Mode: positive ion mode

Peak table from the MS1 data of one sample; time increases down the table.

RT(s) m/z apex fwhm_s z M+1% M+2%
3813 627.9 2.4e5 25 - - -
3813 416.3 2.2e5 15 - - -
3813 517.7 2.1e5 22 - - -
3813 446.0 2.0e5 12 - - -
3816 519.2 3.9e5 34 - - -
3816 616.9 2.7e5 22 - - -
3816 623.3 2.5e5 18 - - -
3816 687.7 2.4e5 23 - - -
3816 851.6 2.4e5 20 - - -
3816 466.2 1.9e5 35 - - -
3818 565.6 3.7e5 9 - - -
3818 681.8 3.2e5 20 - - -
3818 695.8 3.2e5 36 - - -
3818 551.9 3.0e5 116 - - -
3818 823.2 2.9e5 14 - - -
3818 821.5 2.7e5 30 1 78 -
3818 578.4 2.7e5 78 - - -
3818 768.5 2.5e5 15 - - -
3818 711.7 2.4e5 67 - - -
3818 664.9 2.4e5 22 - - -
3818 502.9 2.3e5 51 - - -
3818 424.2 2.3e5 56 - - -
3818 365.9 2.0e5 40 - - -
3821 582.4 3.8e5 17 - - -
3821 547.6 3.7e5 76 - - -
3821 653.4 2.7e5 33 - - -
3821 531.9 2.7e5 30 - - -
3821 807.5 2.5e5 41 - - -
3821 909.9 2.5e5 15 - - -
3821 839.5 2.5e5 52 - - -
3821 444.0 2.4e5 14 - - -
3821 940.4 2.4e5 25 - - -
3821 508.1 2.2e5 56 - - -
3821 577.4 2.2e5 29 - - -
3821 527.6 2.1e5 20 - - -
3821 730.2 2.1e5 17 - - -
3821 729.1 2.0e5 15 - - -
3821 717.3 2.0e5 26 - - -
3823 620.0 3.7e5 79 - - -
3823 581.0 3.7e5 64 - - -
